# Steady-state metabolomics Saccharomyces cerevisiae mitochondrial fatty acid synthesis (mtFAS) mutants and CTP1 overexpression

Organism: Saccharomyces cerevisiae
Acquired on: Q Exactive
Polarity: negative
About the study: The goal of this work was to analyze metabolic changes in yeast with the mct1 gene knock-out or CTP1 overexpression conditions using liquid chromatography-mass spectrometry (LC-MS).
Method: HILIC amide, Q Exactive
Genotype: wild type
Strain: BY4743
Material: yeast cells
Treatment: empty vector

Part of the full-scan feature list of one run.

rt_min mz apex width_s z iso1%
5.78 133.052 1.7e7 1 1 8
5.78 105.046 1.7e7 2 1 7
5.78 124.052 1.6e7 2 1 6
5.78 148.052 1.6e7 2 1 9
5.78 144.057 1.6e7 2 1 9
5.78 116.026 1.5e7 1 1 7
5.78 122.036 1.4e7 1 - -
5.78 163.063 1.4e7 2 - -
5.78 147.068 1.4e7 2 - -
5.78 186.079 1.4e7 2 1 12
5.78 136.052 1.1e7 2 - -
5.78 146.036 1.0e7 1 1 11
5.78 89.015 1.0e7 2 - -
5.78 150.067 1.0e7 2 - -
5.78 156.057 9.9e6 2 - -
5.78 146.073 9.9e6 2 1 10
5.78 107.025 9.5e6 1 - -
5.78 175.063 8.9e6 2 1 10
5.78 183.068 8.8e6 2 - -
5.78 123.057 8.7e6 2 - -
5.78 173.083 8.1e6 2 - -
5.78 149.047 7.9e6 1 - -
5.78 82.030 7.6e6 1 - -
5.78 96.057 7.5e6 1 - -
5.78 173.047 7.4e6 2 - -
5.78 162.068 7.3e6 2 - -
5.78 155.037 7.2e6 2 - -
5.78 95.025 7.2e6 1 - -
5.78 93.010 7.2e6 2 - -
5.78 187.063 7.1e6 2 - -
5.78 169.052 6.7e6 2 - -
5.78 185.083 6.7e6 8 - -
5.78 120.021 6.4e6 1 - -
5.78 189.078 6.2e6 2 - -
5.78 160.052 6.2e6 2 - -
5.78 161.083 6.1e6 7 - -
5.78 143.037 5.6e6 1 - -
5.78 115.030 5.5e6 2 - -
5.78 177.078 5.4e6 2 1 11
5.78 147.031 5.3e6 1 - -
5.78 110.036 4.9e6 2 - -
5.78 158.047 4.8e6 2 - -
5.78 205.073 4.8e6 2 - -
5.78 117.021 4.8e6 1 - -
5.78 182.047 4.8e6 2 - -
5.78 108.021 4.3e6 1 - -
5.78 141.021 4.3e6 2 - -
5.80 134.895 1.9e7 1 - -
5.80 254.116 9.8e6 2 1 10
5.80 234.956 7.3e6 1 - -
5.80 190.018 5.5e6 3 - -
5.80 136.892 5.3e6 1 - -
5.81 134.047 2.0e7 3 1 7
5.83 116.026 1.4e7 9 - -
5.83 90.010 1.4e7 5 - -
5.83 133.052 1.3e7 3 - -
5.83 146.036 7.8e6 6 - -
5.83 155.037 6.6e6 5 1 9
5.83 143.037 5.9e6 5 - -
5.83 120.021 5.8e6 10 - -
5.84 451.266 1.2e7 2 - -
5.84 82.030 6.5e6 4 - -
5.85 89.015 9.4e6 9 - -
5.85 134.895 2.2e7 1 - -
5.85 190.018 9.2e6 1 - -
5.85 136.892 6.6e6 2 - -
5.87 134.895 2.1e7 1 - -
5.87 134.047 1.9e7 5 - -
5.87 136.892 6.6e6 1 - -
5.88 133.052 1.1e7 6 - -
5.88 82.030 7.0e6 3 - -
5.90 134.048 1.9e7 4 - -
5.90 82.030 5.3e6 3 - -
5.93 424.247 4.7e6 6 1 19
5.95 133.052 7.2e6 4 - -
5.98 318.065 1.5e7 2 1 13
5.98 96.960 1.2e7 14 - -
5.98 407.220 7.4e6 5 - -
5.98 89.015 4.6e6 1 - -
5.99 134.895 1.3e7 1 - -
5.99 522.284 1.2e7 3 1 27
6.00 83.025 1.3e7 1 - -
6.01 133.052 6.2e6 5 - -
6.04 83.025 8.3e6 1 - -
6.04 134.895 1.3e7 1 - -
6.04 134.047 5.9e6 3 - -
6.05 494.252 2.2e7 2 1 24
6.05 612.315 1.5e7 2 1 33
6.05 496.269 6.2e6 2 1 26
6.05 597.305 6.1e6 2 1 29
6.05 407.220 5.3e6 2 - -
6.07 569.273 2.4e7 2 1 27
6.07 543.258 6.0e6 1 1 26
6.07 217.003 4.4e6 3 1 6
6.08 83.025 9.9e6 1 - -
6.08 124.052 4.3e6 1 - -
6.09 134.895 1.6e7 1 - -
6.09 136.892 4.7e6 1 - -
6.10 133.051 7.6e6 2 - -
6.10 122.025 6.5e6 1 - -
6.13 83.025 5.0e6 1 - -
6.13 91.030 4.4e6 1 - -
6.20 134.895 1.4e7 2 - -
6.20 254.935 1.1e7 2 - -
6.20 133.051 1.0e7 1 1 6
6.22 333.009 5.1e6 1 1 11
6.28 254.935 2.7e7 4 - -
6.28 210.945 7.8e6 4 - -
6.30 333.009 9.6e6 5 1 11
6.36 134.895 1.6e7 2 1 1
6.36 147.067 7.8e6 2 1 7
6.39 147.067 5.6e6 1 1 7
6.47 111.020 6.5e6 2 - -
6.49 116.929 4.4e6 6 - -
6.50 268.077 6.2e6 7 - -
6.55 111.020 4.5e6 1 - -
6.60 189.096 4.8e6 4 - -
6.63 201.026 6.3e6 16 1 11
6.66 408.097 7.5e6 3 - -
6.68 318.028 7.3e6 3 1 15
6.70 336.076 4.8e6 3 1 14
6.70 217.003 4.7e6 6 1 6
6.78 160.062 1.8e7 1 1 7
6.78 172.062 6.8e6 4 - -
6.78 74.025 5.8e6 1 - -
6.78 116.036 4.3e6 1 - -
6.80 116.051 8.7e6 2 - -
6.81 408.097 5.7e6 5 - -
6.82 160.062 1.7e7 1 1 7
6.82 116.929 4.5e6 1 - -
6.82 116.036 1.3e7 1 - -
6.82 74.025 1.2e7 1 - -
6.82 111.020 6.3e6 1 - -
6.86 134.895 1.7e7 2 - -
6.86 116.036 1.3e7 2 - -
6.86 74.025 1.2e7 2 - -
6.86 111.020 1.0e7 1 1 5
6.86 116.929 7.4e6 3 - -
6.86 188.039 6.6e6 4 - -
6.86 115.921 6.4e6 2 - -
6.86 136.892 5.0e6 2 - -
6.86 132.868 4.6e6 4 - -
6.86 180.067 5.3e6 3 1 9
6.86 159.093 1.4e7 3 - -
6.86 148.049 7.9e6 6 1 6
6.86 445.128 7.3e6 2 1 21
6.86 192.067 7.0e6 5 1 15
6.86 231.077 6.9e6 5 1 15
6.86 219.077 6.7e6 1 - -
6.86 429.154 6.0e6 2 1 30
6.87 157.062 7.7e6 2 - -
6.87 134.895 1.5e7 1 - -
6.89 219.077 8.0e6 1 1 14
6.89 116.051 1.7e7 1 - -
6.89 203.087 1.5e7 2 - -
6.89 142.066 5.1e6 2 - -
6.91 114.020 9.4e6 2 - -
6.92 158.082 9.0e6 2 - -
6.93 238.940 2.8e7 2 - -
6.93 194.950 1.3e7 2 - -
6.93 257.950 7.5e6 2 - -
6.93 96.009 5.9e6 2 - -
6.93 158.023 4.5e6 3 - -
6.94 116.051 8.7e6 2 - -
6.94 111.020 5.3e6 3 - -
6.95 353.014 5.9e6 4 1 9
6.95 482.180 4.3e6 3 - -
6.98 315.058 2.3e7 2 1 11
6.98 257.950 5.5e6 2 - -
6.98 357.070 4.7e6 2 - -
6.99 315.049 1.7e7 4 1 8
6.99 111.020 1.5e7 1 - -
6.99 199.043 9.2e6 2 - -
7.01 317.045 6.1e6 4 - -
7.03 377.123 6.8e6 6 1 19
7.03 360.107 5.7e6 6 1 10
7.03 317.101 6.3e6 2 1 18
7.04 298.963 2.8e7 1 - -
7.04 134.895 2.7e7 1 - -
7.04 287.052 1.9e7 1 1 13
7.04 238.940 1.8e7 1 - -
7.04 209.950 1.5e7 1 - -
7.04 113.061 1.3e7 1 - -
7.04 115.921 1.3e7 1 - -
7.04 136.892 9.1e6 1 - -
7.04 194.950 8.7e6 1 - -
7.04 247.093 8.6e6 1 - -
7.04 100.934 8.0e6 1 - -
7.04 127.077 7.6e6 1 - -
7.04 157.051 6.9e6 1 - -
7.04 401.095 6.4e6 1 - -
7.04 131.071 5.8e6 1 - -
7.04 228.960 5.6e6 2 - -
7.04 171.067 5.6e6 1 - -
7.04 158.029 5.4e6 1 - -
7.04 262.039 5.4e6 1 - -
7.04 85.066 4.9e6 1 - -
7.04 99.926 4.8e6 1 - -
7.04 257.950 4.8e6 1 - -
7.04 335.092 4.6e6 2 - -
